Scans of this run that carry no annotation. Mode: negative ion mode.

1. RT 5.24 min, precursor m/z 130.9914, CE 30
peak_mz Intensity
61.987 100
102.988 5

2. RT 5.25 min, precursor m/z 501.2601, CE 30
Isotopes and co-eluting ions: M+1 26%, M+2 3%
peak_mz Intensity
61.987 100

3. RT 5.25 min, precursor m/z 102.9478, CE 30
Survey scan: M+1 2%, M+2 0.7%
peak_mz Intensity
77.966 11
82.081 11
87.924 100

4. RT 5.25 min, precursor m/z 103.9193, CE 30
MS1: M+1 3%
peak_mz Intensity
60.963 3
87.924 8
92.864 4
103.919 100

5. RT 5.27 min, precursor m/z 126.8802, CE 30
peak_mz Intensity
80.116 5
126.880 100

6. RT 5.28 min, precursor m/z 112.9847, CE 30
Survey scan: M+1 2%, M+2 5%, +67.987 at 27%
peak_mz Intensity
68.995 100
112.985 3

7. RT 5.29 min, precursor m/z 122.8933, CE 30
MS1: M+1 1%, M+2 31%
peak_mz Intensity
69.953 8
78.997 22
87.924 18
122.893 100

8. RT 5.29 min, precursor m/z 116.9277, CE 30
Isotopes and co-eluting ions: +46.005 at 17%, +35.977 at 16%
peak_mz Intensity
66.009 7
73.028 2
90.009 2
99.925 25
116.928 100

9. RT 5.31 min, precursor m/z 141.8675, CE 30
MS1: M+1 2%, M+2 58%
peak_mz Intensity
53.782 3
57.606 3
66.145 4
86.628 3
101.720 4
120.194 4
123.901 19
141.868 100

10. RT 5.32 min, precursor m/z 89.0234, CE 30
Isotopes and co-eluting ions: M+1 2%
peak_mz Intensity
59.317 3
60.389 3
63.541 3
68.202 3
71.041 3
89.023 100

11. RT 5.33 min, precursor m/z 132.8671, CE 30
peak_mz Intensity
61.987 2
68.994 9
117.051 1
132.867 100

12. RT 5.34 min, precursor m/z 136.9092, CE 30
peak_mz Intensity
87.924 4
90.060 2
92.919 100
93.034 15
115.086 3
127.863 3

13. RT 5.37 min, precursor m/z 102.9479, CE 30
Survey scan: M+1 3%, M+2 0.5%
peak_mz Intensity
52.181 8
53.252 8
59.012 12
75.464 9
87.924 100
88.799 9
92.355 11

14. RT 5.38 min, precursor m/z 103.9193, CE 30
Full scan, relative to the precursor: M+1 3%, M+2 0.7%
peak_mz Intensity
58.411 3
65.238 3
68.560 3
87.924 5
97.259 3
103.919 100

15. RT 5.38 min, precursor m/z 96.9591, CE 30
peak_mz Intensity
78.958 40
79.956 5
96.959 100

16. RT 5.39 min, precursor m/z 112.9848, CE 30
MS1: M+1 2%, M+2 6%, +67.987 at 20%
peak_mz Intensity
68.995 100
112.985 3

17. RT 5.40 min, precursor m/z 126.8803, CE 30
peak_mz Intensity
78.049 4
97.879 4
126.880 100

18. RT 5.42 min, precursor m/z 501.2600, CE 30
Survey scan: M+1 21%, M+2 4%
peak_mz Intensity
61.987 100
199.170 3

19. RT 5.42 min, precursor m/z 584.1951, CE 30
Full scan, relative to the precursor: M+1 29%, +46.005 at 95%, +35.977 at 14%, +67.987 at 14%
peak_mz Intensity
78.958 100
136.035 2
138.980 3
168.043 3
199.171 24
201.169 2
210.054 8
224.070 17
309.261 3
312.230 2
405.962 2
480.184 9
524.173 20
525.180 3

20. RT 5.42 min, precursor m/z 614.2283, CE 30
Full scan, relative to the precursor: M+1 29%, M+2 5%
peak_mz Intensity
118.965 12
146.961 100
174.956 94

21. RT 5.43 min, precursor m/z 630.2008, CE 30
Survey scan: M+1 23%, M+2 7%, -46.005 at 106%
peak_mz Intensity
61.987 3
78.958 19
87.924 13
101.951 23
102.922 2
102.948 97
103.919 3
145.941 21
146.938 100
164.877 3
189.932 7
190.928 30
191.947 4
224.071 3
431.969 2
480.182 2
524.174 9

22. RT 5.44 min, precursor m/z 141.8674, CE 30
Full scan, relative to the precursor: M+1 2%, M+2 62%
peak_mz Intensity
60.641 3
62.731 2
63.836 2
77.059 3
78.649 2
88.709 3
96.428 3
118.422 3
123.901 29
141.868 100

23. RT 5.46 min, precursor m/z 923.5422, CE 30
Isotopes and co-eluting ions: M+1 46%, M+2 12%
peak_mz Intensity
78.958 4
199.170 100
200.174 3
224.070 6
424.249 26
484.271 6

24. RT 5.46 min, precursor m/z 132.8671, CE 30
peak_mz Intensity
61.987 2
63.077 1
68.995 11
112.984 3
132.867 100

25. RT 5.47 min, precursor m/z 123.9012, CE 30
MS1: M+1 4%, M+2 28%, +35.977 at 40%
peak_mz Intensity
55.195 14
70.053 16
81.552 13
82.676 17
87.924 69
120.262 16
123.901 100

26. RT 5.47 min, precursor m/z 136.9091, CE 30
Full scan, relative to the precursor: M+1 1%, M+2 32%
peak_mz Intensity
87.924 3
92.919 100
93.034 12
93.919 2
107.993 2
108.021 4

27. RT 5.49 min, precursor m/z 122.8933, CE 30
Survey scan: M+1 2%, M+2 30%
peak_mz Intensity
78.997 17
95.012 14
109.985 10
112.041 11
122.894 100

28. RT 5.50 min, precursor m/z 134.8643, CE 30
peak_mz Intensity
90.924 3
90.997 3
91.922 1
104.059 1
127.955 1
134.865 100

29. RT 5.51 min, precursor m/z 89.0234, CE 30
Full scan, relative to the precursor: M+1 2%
peak_mz Intensity
50.370 4
54.448 4
57.630 4
60.459 3
73.623 4
87.007 4
89.023 100

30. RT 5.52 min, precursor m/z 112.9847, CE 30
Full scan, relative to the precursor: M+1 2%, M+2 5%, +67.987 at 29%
peak_mz Intensity
68.995 100
112.985 4

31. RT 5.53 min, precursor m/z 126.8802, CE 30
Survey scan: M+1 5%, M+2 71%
peak_mz Intensity
83.049 5
109.892 4
122.894 5
126.880 100

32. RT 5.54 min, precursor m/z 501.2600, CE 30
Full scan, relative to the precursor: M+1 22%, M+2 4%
peak_mz Intensity
61.987 100

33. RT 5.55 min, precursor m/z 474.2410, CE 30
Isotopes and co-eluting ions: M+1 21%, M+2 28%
peak_mz Intensity
78.958 11
164.872 3
199.170 100
224.071 4
424.249 28

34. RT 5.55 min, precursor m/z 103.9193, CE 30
peak_mz Intensity
51.701 2
56.176 3
58.119 2
58.182 3
76.729 3
87.924 6
103.919 100

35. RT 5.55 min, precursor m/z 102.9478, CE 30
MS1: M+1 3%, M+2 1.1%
peak_mz Intensity
64.348 12
77.752 12
87.924 100

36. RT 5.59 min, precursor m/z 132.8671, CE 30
peak_mz Intensity
68.994 7
77.981 1
104.985 1
116.079 1
129.030 1
132.867 100

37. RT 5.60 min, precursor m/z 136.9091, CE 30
peak_mz Intensity
61.909 2
92.919 100
93.034 14
108.021 4
108.914 3

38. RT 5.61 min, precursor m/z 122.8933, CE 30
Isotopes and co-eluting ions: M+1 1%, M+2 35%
peak_mz Intensity
53.148 8
53.168 8
53.183 9
53.512 9
56.392 7
56.656 7
59.835 8
62.332 8
67.465 8
76.428 10
78.997 19
83.364 9
87.924 12
102.465 11
122.893 100

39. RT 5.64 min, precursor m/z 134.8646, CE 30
peak_mz Intensity
90.997 3
102.080 1
134.865 100

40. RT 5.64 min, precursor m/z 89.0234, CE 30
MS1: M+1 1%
peak_mz Intensity
52.545 3
57.348 4
73.701 3
77.792 4
89.023 100

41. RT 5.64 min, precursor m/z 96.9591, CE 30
peak_mz Intensity
78.958 33
79.956 5
96.959 100

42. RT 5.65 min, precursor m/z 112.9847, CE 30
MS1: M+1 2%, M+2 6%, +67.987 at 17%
peak_mz Intensity
68.995 100
112.985 3

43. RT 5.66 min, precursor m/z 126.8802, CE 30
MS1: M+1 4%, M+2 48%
peak_mz Intensity
107.983 6
126.880 100

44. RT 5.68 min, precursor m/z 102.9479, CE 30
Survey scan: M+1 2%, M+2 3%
peak_mz Intensity
51.004 12
59.013 22
61.987 17
87.924 100

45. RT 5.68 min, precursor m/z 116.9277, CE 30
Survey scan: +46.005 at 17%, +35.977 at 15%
peak_mz Intensity
66.008 3
71.049 1
72.040 1
73.028 7
99.925 27
116.928 100

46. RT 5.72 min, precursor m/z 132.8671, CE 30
peak_mz Intensity
61.987 1
68.994 6
72.888 1
81.924 1
132.867 100

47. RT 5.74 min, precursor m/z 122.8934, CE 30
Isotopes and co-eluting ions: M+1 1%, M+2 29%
peak_mz Intensity
78.998 15
87.924 15
95.013 11
97.109 11
104.992 9
122.893 100

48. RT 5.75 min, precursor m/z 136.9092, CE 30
peak_mz Intensity
65.046 3
70.021 3
87.924 5
92.919 100
93.034 19
105.857 3
108.021 7

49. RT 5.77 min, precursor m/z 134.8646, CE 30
peak_mz Intensity
64.928 1
84.077 1
84.980 1
85.006 1
90.924 2
90.997 3
91.922 2
134.865 100

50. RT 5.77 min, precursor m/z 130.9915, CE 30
peak_mz Intensity
61.987 100
102.988 3

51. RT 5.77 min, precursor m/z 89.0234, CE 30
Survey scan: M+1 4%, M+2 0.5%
peak_mz Intensity
63.959 3
70.049 3
71.013 3
83.116 3
89.023 100

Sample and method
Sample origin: Homo sapiens
Mass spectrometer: Thermo Q Exactive Orbitrap
Material: cultured cells
Treatment: normoxia (control)
Method: negative mode, reversed phase
Time: 24 h
Strain: T24 bladder cancer cell line
Sample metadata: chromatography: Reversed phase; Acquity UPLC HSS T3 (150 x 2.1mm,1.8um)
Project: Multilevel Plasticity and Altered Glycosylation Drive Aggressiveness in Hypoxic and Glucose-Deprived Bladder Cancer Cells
